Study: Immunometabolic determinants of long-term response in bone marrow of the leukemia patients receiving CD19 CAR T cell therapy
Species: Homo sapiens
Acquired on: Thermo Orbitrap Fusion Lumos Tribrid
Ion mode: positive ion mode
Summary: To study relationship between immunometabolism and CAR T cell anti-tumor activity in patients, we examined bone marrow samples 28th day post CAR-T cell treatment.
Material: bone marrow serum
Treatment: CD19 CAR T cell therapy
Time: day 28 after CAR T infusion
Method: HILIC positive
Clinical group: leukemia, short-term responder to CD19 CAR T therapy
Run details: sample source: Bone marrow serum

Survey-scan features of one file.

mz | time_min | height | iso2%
233.9935 | 2.29 | 3.7e5 | -
102.1277 | 2.30 | 1.5e6 | -
228.1960 | 2.30 | 1.4e6 | -
279.0934 | 2.30 | 5.3e5 | -
135.0440 | 2.30 | 2.5e5 | -
291.0325 | 2.31 | 2.8e5 | -
121.0720 | 2.32 | 5.1e5 | -
178.2876 | 2.32 | 4.7e5 | -
217.1048 | 2.32 | 4.2e5 | -
261.1311 | 2.32 | 2.7e5 | -
165.9828 | 2.32 | 1.9e5 | -
416.1124 | 2.32 | 1.8e5 | -
276.1958 | 2.34 | 3.1e5 | -
302.1026 | 2.34 | 1.8e5 | -
150.0583 | 2.35 | 5.6e5 | -
254.0594 | 2.35 | 5.2e5 | -
229.9989 | 2.35 | 4.8e5 | -
245.1738 | 2.35 | 2.7e5 | -
219.0896 | 2.35 | 2.2e5 | -
202.0863 | 2.35 | 2.1e5 | -
137.0790 | 2.36 | 1.8e5 | -
496.3825 | 2.36 | 1.7e5 | -
338.3419 | 2.37 | 5.7e5 | -
300.2900 | 2.37 | 2.9e5 | -
162.0549 | 2.37 | 2.1e5 | -
290.0315 | 2.38 | 1.8e6 | -
116.0706 | 2.38 | 2.3e5 | -
248.0095 | 2.40 | 3.2e5 | -
178.2885 | 2.41 | 5.5e5 | -
271.0255 | 2.42 | 9.6e5 | -
146.0794 | 2.42 | 5.2e5 | -
191.1431 | 2.42 | 2.2e5 | -
339.3452 | 2.42 | 1.8e5 | -
282.2792 | 2.43 | 5.0e5 | -
246.1524 | 2.43 | 2.0e5 | -
302.1501 | 2.44 | 9.1e5 | -
148.0393 | 2.44 | 7.2e5 | -
253.0218 | 2.44 | 3.9e5 | -
211.0044 | 2.44 | 2.1e5 | -
152.0473 | 2.44 | 1.9e5 | -
170.0712 | 2.45 | 9.9e5 | -
283.0785 | 2.45 | 1.8e5 | -
208.1696 | 2.45 | 4.3e5 | -
354.3366 | 2.45 | 2.2e5 | -
526.2924 | 2.46 | 2.3e5 | -
253.1046 | 2.47 | 7.9e5 | -
330.1572 | 2.47 | 4.5e5 | -
303.1537 | 2.47 | 2.2e5 | -
97.0760 | 2.48 | 7.9e5 | -
350.1576 | 2.48 | 3.5e5 | -
296.1317 | 2.48 | 2.3e5 | -
109.0760 | 2.48 | 2.1e5 | -
478.3292 | 2.48 | 1.9e5 | -
290.2691 | 2.48 | 1.8e5 | -
482.3241 | 2.49 | 2.9e5 | -
229.1993 | 2.49 | 2.3e5 | -
227.1837 | 2.49 | 2.0e5 | -
300.1430 | 2.49 | 1.9e5 | -
203.0620 | 2.50 | 4.7e5 | -
219.0571 | 2.50 | 4.5e5 | -
258.2064 | 2.50 | 3.8e5 | -
234.0875 | 2.51 | 2.4e5 | -
133.0760 | 2.51 | 2.2e5 | -
173.0710 | 2.52 | 1.8e6 | -
229.0038 | 2.52 | 1.1e6 | -
166.0975 | 2.52 | 4.0e5 | -
267.1422 | 2.52 | 2.4e5 | -
334.1482 | 2.52 | 2.1e5 | -
97.0760 | 2.53 | 9.5e5 | -
149.0709 | 2.53 | 8.0e5 | -
228.0198 | 2.53 | 4.0e5 | -
264.1463 | 2.54 | 3.8e5 | -
338.1576 | 2.54 | 3.5e5 | -
502.2927 | 2.54 | 2.5e5 | -
250.0253 | 2.55 | 3.4e5 | -
210.0090 | 2.55 | 2.4e5 | -
408.3681 | 2.55 | 1.8e5 | -
230.2480 | 2.56 | 2.6e5 | -
265.1564 | 2.56 | 2.3e5 | -
496.2972 | 2.56 | 2.2e5 | -
333.1446 | 2.57 | 1.2e6 | -
107.0491 | 2.57 | 9.6e5 | -
280.1366 | 2.57 | 6.0e5 | -
177.0659 | 2.57 | 6.0e5 | -
191.0703 | 2.57 | 2.5e5 | -
496.3825 | 2.57 | 2.1e5 | -
381.1708 | 2.57 | 1.8e5 | -
363.1802 | 2.57 | 1.8e5 | -
114.0913 | 2.58 | 1.0e6 | -
178.2878 | 2.58 | 6.5e5 | -
262.1439 | 2.58 | 6.1e5 | 71
396.1989 | 2.58 | 1.9e5 | -
330.2639 | 2.58 | 1.9e5 | -
178.2910 | 2.59 | 2.8e5 | -
264.1739 | 2.60 | 3.3e5 | -
102.1277 | 2.61 | 1.8e6 | -
264.1762 | 2.61 | 4.1e5 | -
436.2693 | 2.62 | 1.9e5 | -
163.1481 | 2.62 | 1.7e5 | -
241.0933 | 2.63 | 5.0e5 | -
113.0709 | 2.63 | 4.9e5 | -
122.0712 | 2.63 | 2.1e5 | -
485.2576 | 2.63 | 1.7e5 | -
114.0913 | 2.64 | 1.2e6 | -
97.0760 | 2.65 | 8.4e5 | -
139.0502 | 2.65 | 7.5e5 | -
137.0709 | 2.66 | 6.9e5 | -
113.0458 | 2.66 | 2.0e5 | -
102.1277 | 2.66 | 1.8e6 | -
790.5741 | 2.66 | 2.7e5 | -
107.0491 | 2.67 | 1.3e6 | -
175.0502 | 2.67 | 4.1e5 | -
575.2557 | 2.67 | 2.8e5 | -
313.1183 | 2.67 | 1.7e5 | -
121.0396 | 2.68 | 6.4e5 | -
793.5932 | 2.68 | 3.2e5 | -
301.0895 | 2.68 | 2.5e5 | -
496.2971 | 2.69 | 2.1e5 | -
193.1628 | 2.71 | 6.2e5 | -
453.3437 | 2.71 | 5.0e5 | -
101.0597 | 2.71 | 1.7e5 | -
102.1277 | 2.72 | 1.8e6 | -
792.5893 | 2.72 | 6.0e5 | -
174.0744 | 2.74 | 2.4e5 | -
766.5739 | 2.75 | 1.7e6 | -
107.0491 | 2.75 | 1.3e6 | -
174.1489 | 2.75 | 5.0e5 | -
797.6239 | 2.75 | 1.9e5 | -
214.1434 | 2.75 | 1.8e5 | -
181.0972 | 2.75 | 1.7e5 | -
767.5774 | 2.78 | 9.3e5 | -
245.0955 | 2.78 | 2.8e5 | -
794.6050 | 2.79 | 1.6e6 | -
107.0491 | 2.80 | 1.4e6 | -
764.5585 | 2.80 | 2.0e5 | -
228.2323 | 2.81 | 3.5e5 | -
461.2070 | 2.83 | 2.1e5 | -
102.1277 | 2.83 | 1.8e6 | -
83.0603 | 2.83 | 1.8e6 | -
178.2881 | 2.85 | 1.0e6 | -
227.2006 | 2.86 | 1.8e5 | -
769.5932 | 2.87 | 7.4e5 | -
108.0525 | 2.88 | 1.8e5 | -
770.6012 | 2.93 | 3.6e5 | -
796.5827 | 2.93 | 2.9e5 | -
272.1858 | 2.93 | 2.6e5 | -
89.6186 | 2.93 | 2.4e5 | -
768.5893 | 2.95 | 1.5e6 | -
86.9519 | 2.95 | 7.8e5 | -
508.3764 | 2.95 | 2.2e5 | -
83.0603 | 2.96 | 1.9e6 | -
86.9537 | 2.96 | 4.0e5 | -
87.0634 | 2.96 | 3.5e5 | -
743.5785 | 2.96 | 1.9e5 | -
478.3290 | 2.96 | 1.7e5 | -
89.6203 | 2.97 | 1.7e5 | -
107.0491 | 2.98 | 1.6e6 | -
104.9923 | 2.99 | 8.5e5 | -
186.9954 | 2.99 | 7.3e5 | -
394.3526 | 2.99 | 2.1e5 | -
118.0862 | 3.01 | 3.9e5 | -
798.5988 | 3.01 | 2.0e5 | -
178.2894 | 3.02 | 1.6e6 | -
424.3636 | 3.02 | 2.4e5 | -
142.1226 | 3.02 | 1.7e5 | -
124.0869 | 3.02 | 1.6e6 | -
742.5743 | 3.02 | 4.2e5 | -
102.0913 | 3.02 | 4.2e5 | -
778.5381 | 3.02 | 2.9e5 | -
92.0369 | 3.02 | 2.8e5 | -
344.2280 | 3.02 | 1.9e5 | -
87.0651 | 3.03 | 1.9e5 | -
301.1185 | 3.04 | 2.4e5 | -
178.0710 | 3.05 | 3.4e5 | -
153.1386 | 3.05 | 1.8e5 | -
771.6096 | 3.06 | 2.0e5 | -
162.0549 | 3.06 | 1.7e5 | -
746.6047 | 3.07 | 2.8e5 | -
768.5535 | 3.07 | 2.6e5 | -
113.0457 | 3.07 | 1.8e5 | -
83.0603 | 3.08 | 2.0e6 | -
87.3999 | 3.08 | 2.1e5 | -
752.5576 | 3.08 | 2.0e5 | -
87.1759 | 3.09 | 4.4e5 | -
109.0760 | 3.09 | 2.2e5 | -
84.5089 | 3.09 | 2.1e5 | -
133.0760 | 3.09 | 2.1e5 | -
86.7281 | 3.09 | 1.7e5 | -
200.9967 | 3.09 | 1.7e5 | -
87.1774 | 3.10 | 2.2e5 | -
446.1808 | 3.10 | 1.8e5 | -
87.4015 | 3.11 | 1.8e5 | -
754.5379 | 3.12 | 4.0e5 | -
482.4050 | 3.13 | 2.3e5 | -
191.0703 | 3.13 | 1.7e5 | -
744.5896 | 3.14 | 3.4e5 | -
770.5685 | 3.14 | 2.6e5 | -
87.2875 | 3.14 | 2.4e5 | -
186.2218 | 3.14 | 1.7e5 | -
83.0603 | 3.15 | 2.0e6 | -
